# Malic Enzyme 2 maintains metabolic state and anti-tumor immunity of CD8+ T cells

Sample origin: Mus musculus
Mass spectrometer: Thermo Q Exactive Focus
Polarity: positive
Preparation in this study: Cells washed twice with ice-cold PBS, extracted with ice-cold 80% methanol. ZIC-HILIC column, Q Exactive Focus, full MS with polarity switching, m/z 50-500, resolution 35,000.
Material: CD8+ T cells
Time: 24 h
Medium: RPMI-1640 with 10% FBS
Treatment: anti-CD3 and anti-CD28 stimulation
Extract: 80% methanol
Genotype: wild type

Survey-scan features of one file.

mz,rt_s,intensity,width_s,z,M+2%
72.081,861,1.5e6,13,1,-
188.176,861,1.2e6,50,-,-
232.842,861,9.6e5,17,-,-
316.785,861,9.5e5,17,-,-
370.754,861,9.0e5,17,-,-
212.043,861,7.1e5,6,-,-
354.780,861,6.0e5,16,-,-
216.868,861,5.9e5,18,-,-
257.933,861,5.6e5,17,-,-
84.911,861,5.0e5,16,-,-
250.843,861,4.9e5,21,-,-
292.854,861,4.9e5,21,-,-
414.744,861,3.1e5,18,-,-
576.700,861,2.3e5,15,-,-
638.701,861,2.2e5,15,-,-
676.657,861,2.1e5,15,-,-
454.698,861,2.1e5,14,-,-
660.683,861,1.9e5,9,-,-
514.700,861,1.8e5,7,-,-
278.830,861,1.7e5,19,-,-
574.638,861,1.6e5,7,-,-
760.639,861,1.5e5,5,-,-
424.282,861,1.4e5,8,-,-
220.910,861,1.4e5,7,-,-
98.096,861,1.2e5,8,-,-
405.009,863,2.1e6,7,-,-
605.018,863,1.6e6,5,1,-
394.031,863,1.4e6,7,-,-
584.089,863,1.3e6,7,-,-
298.813,863,1.3e6,18,-,-
162.899,863,1.2e6,25,-,-
642.974,863,8.5e5,5,-,-
163.039,863,6.3e5,95,-,-
431.987,863,6.1e5,4,-,-
680.930,863,5.1e5,5,-,-
442.965,863,5.0e5,7,-,-
204.870,863,4.7e5,9,-,-
300.812,863,3.9e5,16,-,-
332.789,863,3.0e5,19,-,-
357.152,863,3.0e5,5,-,-
357.079,863,2.8e5,5,-,-
422.036,863,2.4e5,7,-,-
356.778,863,2.1e5,18,-,-
460.770,863,1.7e5,17,-,-
135.080,863,1.6e5,22,-,-
560.726,863,1.6e5,17,-,-
438.724,863,1.5e5,9,-,-
260.837,863,1.4e5,7,-,-
325.043,863,1.4e5,5,-,-
97.028,863,1.2e5,5,-,-
470.701,863,1.2e5,8,-,-
294.852,863,1.2e5,14,-,-
740.028,864,6.8e5,4,-,-
194.877,864,4.6e5,25,-,-
436.725,864,3.2e5,18,-,-
414.735,864,2.3e5,8,-,-
86.909,864,1.9e5,12,-,-
112.931,864,1.8e5,21,-,-
378.057,864,1.8e5,8,-,-
318.891,864,1.8e5,7,-,-
589.044,864,1.6e5,7,-,-
200.176,864,1.5e5,19,-,-
398.770,864,1.5e5,8,-,-
492.692,864,1.5e5,7,-,-
218.866,864,1.3e5,8,-,-
622.727,864,1.2e5,7,-,-
742.028,864,1.2e5,4,1,5
163.133,864,1.2e5,11,-,-
416.013,864,1.2e5,7,-,-
360.814,864,1.2e5,7,-,-
702.073,865,2.3e6,7,1,-
415.992,865,6.3e5,5,-,-
73.791,865,3.9e5,5,-,-
115.123,865,3.7e5,13,-,-
542.068,865,2.2e5,5,-,-
129.102,865,2.2e5,15,-,-
139.123,865,2.0e5,12,-,-
111.092,865,1.9e5,14,-,-
741.032,865,1.8e5,4,-,-
143.036,865,1.6e5,7,-,-
687.102,865,1.5e5,5,-,-
349.054,865,1.5e5,5,-,-
90.091,865,1.4e5,9,-,-
144.032,865,1.3e5,15,-,-
329.316,865,1.1e5,5,-,-
378.037,867,2.1e6,5,-,-
118.086,867,8.3e5,11,-,-
282.840,867,6.4e5,8,-,-
686.099,867,5.6e5,8,-,-
400.018,867,4.8e5,5,-,-
113.107,867,3.1e5,17,-,-
746.099,867,2.7e5,5,1,6
118.123,867,2.6e5,23,-,-
420.752,867,2.3e5,5,-,-
188.896,867,2.2e5,8,-,-
279.039,867,1.7e5,7,-,-
83.060,867,1.2e5,12,-,-
358.826,867,1.1e5,5,-,-
78.956,868,1.9e6,13,-,-
362.063,868,1.3e6,5,-,-
278.955,868,6.3e5,11,-,-
489.115,868,6.1e5,5,-,-
377.053,868,5.9e5,5,-,-
159.088,868,4.6e5,7,-,-
200.894,868,3.6e5,7,-,-
184.073,868,3.3e5,10,-,-
220.913,868,2.4e5,7,-,-
87.092,868,2.4e5,15,-,-
70.065,868,1.9e5,18,-,-
75.100,868,1.6e5,8,-,-
282.279,868,1.1e5,5,-,-
196.878,869,1.8e6,4,-,-
361.079,869,1.2e6,7,-,-
174.896,869,7.2e5,4,-,-
339.097,869,6.8e5,7,-,-
300.946,869,6.6e5,7,-,-
138.968,869,3.1e5,8,-,-
198.989,869,3.0e5,5,-,-
141.113,869,2.6e5,12,-,-
447.068,871,2.1e6,5,-,-
346.041,871,1.8e6,5,-,-
180.978,871,1.8e6,14,-,-
202.886,871,1.6e6,6,-,-
324.059,871,1.3e6,7,-,-
469.050,871,7.6e5,5,-,-
242.962,871,7.3e5,6,-,-
218.984,871,6.7e5,8,-,-
177.958,871,6.1e5,8,-,-
237.979,871,6.0e5,6,-,-
344.826,871,5.8e5,8,-,-
256.890,871,5.6e5,7,-,-
195.968,871,4.8e5,8,-,-
220.971,871,4.0e5,5,-,-
283.019,871,3.7e5,5,-,-
178.009,871,3.1e5,5,-,-
168.946,871,3.0e5,5,-,-
322.845,872,1.9e6,10,-,-
218.934,872,8.1e5,8,-,-
376.857,872,7.2e5,6,-,-
182.902,872,6.6e5,8,-,-
256.899,872,6.4e5,5,-,-
338.893,872,5.1e5,6,-,-
280.879,872,4.8e5,5,-,-
160.920,872,3.8e5,5,-,-
236.945,872,3.0e5,13,-,-
270.957,872,2.7e5,5,-,-
330.073,872,2.5e5,5,-,-
420.821,873,2.2e6,10,-,-
496.817,873,1.1e6,5,-,-
324.928,873,1.1e6,8,-,-
262.897,873,9.0e5,10,-,-
464.785,873,8.9e5,10,-,-
376.849,873,6.8e5,8,-,-
260.870,873,6.6e5,6,-,-
802.681,873,6.1e5,6,-,-
354.867,873,5.1e5,5,-,-
164.934,873,4.6e5,5,-,-
420.812,873,4.5e5,8,-,-
346.910,873,4.2e5,6,-,-
286.970,873,3.4e5,5,-,-
305.001,873,2.2e5,5,-,-
745.704,874,1.5e5,7,-,-
578.819,874,2.3e6,7,-,-
638.758,874,1.4e6,7,-,-
442.803,874,1.4e6,8,-,-
556.837,874,1.4e6,6,-,-
436.879,874,1.3e6,7,-,-
540.781,874,1.3e6,7,-,-
676.796,874,1.3e6,6,-,-
144.984,874,1.0e6,7,-,-
682.722,874,9.1e5,6,-,-
98.984,874,8.3e5,7,-,-
346.889,874,8.0e5,8,-,-
322.873,874,6.7e5,3,-,-
562.763,874,6.1e5,7,-,-
602.805,874,5.5e5,5,-,-
474.835,874,5.2e5,5,-,-
474.825,874,4.5e5,5,-,-
164.921,874,4.1e5,6,-,-
741.714,874,2.0e5,2,-,-
840.719,875,2.2e6,6,-,-
698.779,875,2.1e6,7,-,-
264.911,875,1.8e6,8,-,-
384.870,875,1.8e6,7,-,-
982.660,875,1.7e6,6,-,-
728.748,875,1.7e6,6,-,-
818.737,875,1.6e6,6,-,-
928.646,875,1.4e6,6,-,-
960.677,875,1.4e6,5,-,-
714.753,875,1.2e6,7,-,-
938.695,875,1.1e6,5,-,-
586.806,875,1.1e6,7,-,-
364.855,875,9.4e5,5,-,-
497.800,875,9.3e5,5,-,-
780.697,875,8.6e5,6,-,-
504.829,875,8.3e5,6,-,-
660.740,875,8.2e5,7,-,-
797.696,875,7.6e5,5,-,-
835.694,875,7.6e5,3,-,-
748.708,875,7.4e5,5,-,-
